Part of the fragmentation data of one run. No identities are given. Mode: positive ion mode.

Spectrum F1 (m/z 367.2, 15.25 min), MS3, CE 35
"Peak m/z","intensity"
"205.0","1000"

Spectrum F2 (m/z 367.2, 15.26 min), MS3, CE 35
"Peak m/z","intensity"
"205.1","1000"
"324.4","36"

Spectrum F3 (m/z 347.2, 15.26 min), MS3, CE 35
"Peak m/z","intensity"
"132.8","267"
"154.2","701"
"185.2","1000"
"312.2","636"

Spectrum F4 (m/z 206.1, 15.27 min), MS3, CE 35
"Peak m/z","intensity"
"98.6","1000"

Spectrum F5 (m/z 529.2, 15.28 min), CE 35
"Peak m/z","intensity"
"347.2","225"
"367.2","1000"
"368.1","47"

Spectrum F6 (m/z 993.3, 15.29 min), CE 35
"Peak m/z","intensity"
"325.0","61"
"461.4","137"
"553.9","130"
"760.5","1000"
"980.5","190"

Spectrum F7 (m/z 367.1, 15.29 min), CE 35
"Peak m/z","intensity"
"192.0","50"
"205.1","1000"
"206.1","661"
"207.1","36"
"350.2","38"

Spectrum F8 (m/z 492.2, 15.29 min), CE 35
"Peak m/z","intensity"
"146.8","38"
"148.1","1000"
"183.1","62"
"219.1","45"
"255.2","53"
"330.3","309"
"344.9","94"
"367.3","102"
"394.3","51"
"444.0","34"
"455.8","41"
"474.1","134"
"483.4","76"
"484.1","100"

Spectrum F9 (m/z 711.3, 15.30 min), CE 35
"Peak m/z","intensity"
"258.0","75"
"317.7","51"
"367.2","529"
"368.1","1000"
"530.0","32"
"598.5","371"
"667.3","40"

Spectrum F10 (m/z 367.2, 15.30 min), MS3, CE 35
"Peak m/z","intensity"
"205.0","1000"
"289.0","51"

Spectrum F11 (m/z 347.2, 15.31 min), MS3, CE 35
"Peak m/z","intensity"
"185.1","1000"

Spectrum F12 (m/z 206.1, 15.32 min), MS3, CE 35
"Peak m/z","intensity"
"54.5","1000"
"161.5","201"

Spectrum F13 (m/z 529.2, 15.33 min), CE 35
"Peak m/z","intensity"
"205.0","55"
"347.2","358"
"367.2","1000"
"368.2","109"

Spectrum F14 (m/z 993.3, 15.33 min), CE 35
"Peak m/z","intensity"
"529.2","369"
"534.9","136"
"861.5","352"
"957.4","1000"

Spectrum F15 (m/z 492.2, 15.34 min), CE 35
"Peak m/z","intensity"
"148.0","1000"
"183.0","100"
"330.3","95"
"331.2","45"
"342.3","62"
"344.3","44"
"345.2","194"
"367.2","137"
"368.2","57"
"394.1","148"
"442.9","43"
"448.1","49"
"452.6","53"
"454.0","83"
"456.0","85"
"474.1","86"
"483.1","342"
"483.7","57"

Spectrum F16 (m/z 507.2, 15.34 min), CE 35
"Peak m/z","intensity"
"147.0","51"
"151.9","51"
"183.0","555"
"207.1","36"
"325.0","112"
"345.0","1000"
"379.1","50"
"387.1","61"
"409.2","34"
"415.0","42"
"416.8","75"
"427.1","55"
"446.4","94"
"457.8","66"
"465.7","66"
"470.9","94"
"489.0","37"
"501.1","174"

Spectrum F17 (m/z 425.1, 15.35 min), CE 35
"Peak m/z","intensity"
"367.3","1000"

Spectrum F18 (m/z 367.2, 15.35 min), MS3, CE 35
"Peak m/z","intensity"
"205.2","1000"
"277.3","43"
"298.9","114"

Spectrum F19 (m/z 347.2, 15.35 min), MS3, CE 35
"Peak m/z","intensity"
"164.8","417"
"166.9","58"
"178.1","79"
"185.1","1000"
"227.3","98"
"330.3","58"

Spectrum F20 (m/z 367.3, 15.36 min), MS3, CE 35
"Peak m/z","intensity"
"205.1","1000"
"349.2","44"

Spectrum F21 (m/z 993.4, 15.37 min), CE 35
"Peak m/z","intensity"
"504.4","327"
"529.4","229"
"648.9","469"
"693.7","241"
"723.9","80"
"895.3","1000"
"921.5","239"
"957.0","539"
"963.5","410"
"965.1","401"
"974.7","648"

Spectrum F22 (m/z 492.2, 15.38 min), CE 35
"Peak m/z","intensity"
"148.0","1000"
"183.0","117"
"204.8","39"
"250.3","48"
"372.3","38"
"376.5","54"
"394.2","96"
"431.0","44"
"435.3","51"
"443.3","75"
"474.5","31"
"475.4","32"

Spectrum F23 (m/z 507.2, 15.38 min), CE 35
"Peak m/z","intensity"
"183.1","827"
"211.9","85"
"324.9","300"
"344.8","1000"
"360.2","87"
"378.3","66"
"389.4","247"
"405.6","138"
"416.1","100"
"417.1","269"
"452.5","105"
"457.8","152"
"458.5","73"
"460.8","96"
"470.9","255"
"490.4","118"
"492.9","99"
"499.0","156"

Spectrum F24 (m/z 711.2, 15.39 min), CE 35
"Peak m/z","intensity"
"251.9","384"
"367.8","1000"
"614.3","494"

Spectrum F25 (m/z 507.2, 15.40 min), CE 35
"Peak m/z","intensity"
"151.7","128"
"180.0","108"
"183.0","987"
"205.2","134"
"230.9","102"
"233.2","85"
"283.0","77"
"325.1","518"
"344.9","1000"
"347.1","136"
"369.3","180"
"399.0","86"
"402.4","169"
"424.6","152"
"449.4","93"
"471.1","303"
"498.0","74"
"499.5","148"

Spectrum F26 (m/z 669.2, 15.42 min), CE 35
"Peak m/z","intensity"
"306.1","334"
"324.1","297"
"331.2","263"
"484.9","120"
"487.1","216"
"506.9","360"
"518.3","174"
"553.2","1000"
"571.3","341"
"604.8","336"

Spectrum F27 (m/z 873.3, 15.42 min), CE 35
"Peak m/z","intensity"
"529.4","575"
"567.0","1000"
"612.7","545"

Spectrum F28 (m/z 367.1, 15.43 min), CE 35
"Peak m/z","intensity"
"205.1","1000"

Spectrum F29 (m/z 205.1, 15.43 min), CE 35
"Peak m/z","intensity"
"70.3","132"
"72.0","61"
"85.6","110"
"140.7","75"
"144.7","47"
"146.0","49"
"159.1","263"
"163.2","112"
"176.9","479"
"187.0","1000"
"187.9","230"

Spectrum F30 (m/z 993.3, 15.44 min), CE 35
"Peak m/z","intensity"
"410.7","381"
"442.5","1000"
"649.1","255"
"742.3","393"
"853.3","399"
"919.3","973"

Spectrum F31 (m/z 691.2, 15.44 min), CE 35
"Peak m/z","intensity"
"347.2","116"
"367.3","334"
"509.3","398"
"510.2","31"
"527.4","33"
"529.3","1000"
"530.4","77"

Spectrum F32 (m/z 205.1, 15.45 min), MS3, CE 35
"Peak m/z","intensity"
"75.4","1000"

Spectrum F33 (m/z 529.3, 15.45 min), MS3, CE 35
"Peak m/z","intensity"
"205.1","97"
"347.1","126"
"367.3","1000"

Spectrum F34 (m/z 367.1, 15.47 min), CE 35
"Peak m/z","intensity"
"205.0","1000"

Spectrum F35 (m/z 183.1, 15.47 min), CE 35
"Peak m/z","intensity"
"129.0","97"
"141.9","38"
"146.9","501"
"164.9","1000"

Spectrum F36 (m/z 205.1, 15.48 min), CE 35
"Peak m/z","intensity"
"135.1","873"
"145.2","119"
"169.1","293"
"177.0","767"
"184.1","187"
"187.1","1000"
"188.0","345"

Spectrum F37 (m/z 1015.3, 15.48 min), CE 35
"Peak m/z","intensity"
"509.4","93"
"529.3","93"
"671.4","188"
"691.4","399"
"692.3","35"
"833.4","406"
"853.3","1000"
"854.4","96"

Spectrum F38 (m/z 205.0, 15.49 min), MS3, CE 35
"Peak m/z","intensity"
"155.9","1000"

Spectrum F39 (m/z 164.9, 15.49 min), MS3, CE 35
"Peak m/z","intensity"
"129.0","234"
"146.9","1000"

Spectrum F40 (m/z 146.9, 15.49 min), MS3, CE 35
"Peak m/z","intensity"
"68.8","1000"
"83.0","129"
"85.1","479"
"86.9","119"
"111.1","498"
"129.2","275"

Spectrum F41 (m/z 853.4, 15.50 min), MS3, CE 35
"Peak m/z","intensity"
"509.4","202"
"510.5","44"
"529.3","454"
"671.4","616"
"691.4","1000"
"692.5","34"

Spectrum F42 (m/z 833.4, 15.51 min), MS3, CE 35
"Peak m/z","intensity"
"509.4","191"
"671.3","1000"
"672.1","32"

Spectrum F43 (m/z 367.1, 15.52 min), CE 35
"Peak m/z","intensity"
"205.0","1000"

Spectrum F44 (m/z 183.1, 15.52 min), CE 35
"Peak m/z","intensity"
"128.9","126"
"146.9","519"
"164.9","1000"

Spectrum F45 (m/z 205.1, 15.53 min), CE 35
"Peak m/z","intensity"
"87.1","202"
"133.1","131"
"147.0","134"
"176.8","618"
"187.0","1000"
"188.0","201"

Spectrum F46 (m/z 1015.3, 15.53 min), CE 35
"Peak m/z","intensity"
"509.3","71"
"529.3","83"
"671.3","275"
"691.4","340"
"833.4","230"
"834.3","49"
"853.4","1000"
"854.4","44"

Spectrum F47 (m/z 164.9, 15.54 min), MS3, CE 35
"Peak m/z","intensity"
"128.8","178"
"146.9","1000"

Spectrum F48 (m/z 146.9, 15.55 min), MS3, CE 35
"Peak m/z","intensity"
"68.8","1000"
"80.7","42"
"96.2","83"
"110.6","73"
"129.1","555"

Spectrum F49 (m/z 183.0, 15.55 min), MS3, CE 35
"Peak m/z","intensity"
"74.1","81"
"129.0","380"
"147.0","968"
"165.1","1000"

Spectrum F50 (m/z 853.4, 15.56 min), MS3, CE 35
"Peak m/z","intensity"
"367.2","64"
"509.2","223"
"529.3","290"
"671.4","448"
"672.4","74"
"691.4","1000"

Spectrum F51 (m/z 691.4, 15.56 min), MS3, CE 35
"Peak m/z","intensity"
"347.1","30"
"367.2","146"
"509.4","592"
"526.4","64"
"529.3","1000"
"530.3","66"
"631.7","53"

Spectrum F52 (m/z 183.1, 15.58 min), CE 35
"Peak m/z","intensity"
"128.9","105"
"146.9","567"
"164.9","1000"

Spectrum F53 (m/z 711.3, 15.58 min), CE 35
"Peak m/z","intensity"
"367.1","1000"

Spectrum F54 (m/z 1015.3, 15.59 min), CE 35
"Peak m/z","intensity"
"509.3","66"
"529.4","176"
"671.2","280"
"691.5","387"
"692.4","35"
"833.3","396"
"853.4","1000"
"854.4","51"

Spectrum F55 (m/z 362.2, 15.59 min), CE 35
"Peak m/z","intensity"
"147.3","38"
"183.2","135"
"187.5","35"
"211.1","35"
"215.1","99"
"229.0","244"
"264.1","87"
"265.4","39"
"272.2","187"
"281.1","105"
"281.9","67"
"295.1","70"
"302.0","54"
"326.2","44"
"327.1","73"
"342.3","38"
"344.3","497"
"345.0","1000"

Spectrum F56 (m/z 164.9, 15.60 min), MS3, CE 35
"Peak m/z","intensity"
"128.9","160"
"147.0","1000"

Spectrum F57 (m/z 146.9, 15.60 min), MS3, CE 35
"Peak m/z","intensity"
"61.0","80"
"68.9","1000"
"103.2","438"
"111.0","126"
"128.8","321"

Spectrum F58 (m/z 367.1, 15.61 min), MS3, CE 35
"Peak m/z","intensity"
"204.9","1000"

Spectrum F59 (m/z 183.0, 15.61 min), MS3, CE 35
"Peak m/z","intensity"
"133.4","103"
"146.8","245"
"165.1","1000"

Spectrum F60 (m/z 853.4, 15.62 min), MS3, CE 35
"Peak m/z","intensity"
"347.3","106"
"367.4","43"
"509.1","177"
"529.3","178"
"671.3","271"
"691.3","1000"

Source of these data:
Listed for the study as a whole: food metagenome, blank sample
Mass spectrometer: LTQ-FT (Thermo Fisher Scientific)
Run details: food: Pork hum; organism: food metagenome
Dataset: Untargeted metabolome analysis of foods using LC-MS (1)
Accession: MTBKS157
